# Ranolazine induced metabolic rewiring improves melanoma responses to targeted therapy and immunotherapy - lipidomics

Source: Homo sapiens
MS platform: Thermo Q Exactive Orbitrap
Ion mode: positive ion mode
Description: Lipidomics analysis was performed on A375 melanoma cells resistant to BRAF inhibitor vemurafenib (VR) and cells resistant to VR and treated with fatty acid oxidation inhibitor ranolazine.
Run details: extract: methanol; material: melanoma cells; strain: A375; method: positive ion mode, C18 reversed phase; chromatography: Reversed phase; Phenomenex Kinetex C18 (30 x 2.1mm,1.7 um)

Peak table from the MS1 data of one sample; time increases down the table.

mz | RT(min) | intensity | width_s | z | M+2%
288.144 | 4.70 | 3.6e4 | 13 | - | -
373.186 | 4.70 | 3.4e4 | 56 | - | -
271.051 | 4.70 | 3.3e4 | 18 | - | -
306.155 | 4.72 | 6.7e4 | 87 | - | -
721.508 | 4.72 | 5.0e4 | 68 | - | -
377.197 | 4.74 | 1.0e5 | 90 | - | -
171.065 | 4.74 | 9.6e4 | 68 | - | -
132.133 | 4.74 | 6.0e4 | 21 | - | -
264.145 | 4.74 | 4.9e4 | 64 | - | -
215.092 | 4.74 | 3.8e4 | 46 | - | -
428.301 | 4.74 | 3.5e4 | 26 | - | -
180.102 | 4.77 | 3.1e5 | 8 | - | -
210.134 | 4.77 | 2.3e5 | 40 | - | -
343.296 | 4.77 | 1.2e5 | 13 | - | -
212.059 | 4.77 | 9.0e4 | 7 | - | -
332.332 | 4.77 | 7.3e4 | 12 | - | -
240.233 | 4.77 | 5.3e4 | 7 | - | -
277.285 | 4.79 | 2.2e5 | 9 | 1 | -
166.087 | 4.79 | 1.0e5 | 10 | - | -
200.060 | 4.81 | 2.2e5 | 7 | - | -
219.091 | 4.81 | 2.1e5 | 7 | - | -
207.207 | 4.81 | 1.8e5 | 6 | - | -
365.106 | 4.81 | 1.7e5 | 6 | - | -
399.178 | 4.81 | 1.3e5 | 5 | - | -
203.113 | 4.81 | 1.1e5 | 5 | - | -
179.176 | 4.81 | 8.8e4 | 5 | - | -
184.082 | 4.81 | 7.4e4 | 6 | - | -
297.133 | 4.81 | 5.6e4 | 68 | - | -
341.160 | 4.81 | 5.2e4 | 72 | - | -
283.117 | 4.81 | 4.8e4 | 59 | - | -
236.236 | 4.81 | 4.4e4 | 6 | - | -
353.158 | 4.81 | 3.9e4 | 9 | - | -
250.251 | 4.81 | 3.9e4 | 6 | - | -
250.129 | 4.81 | 3.8e4 | 5 | - | -
345.153 | 4.81 | 3.0e4 | 6 | - | -
193.191 | 4.83 | 3.0e5 | 8 | - | -
230.248 | 4.83 | 8.7e4 | 39 | - | -
761.589 | 4.85 | 4.6e4 | 10 | - | -
734.570 | 4.85 | 2.8e4 | 8 | - | -
758.570 | 4.85 | 2.1e4 | 6 | - | -
164.921 | 4.87 | 1.2e5 | 8 | - | -
786.601 | 4.87 | 3.8e4 | 8 | - | -
462.306 | 4.90 | 2.0e4 | 5 | - | -
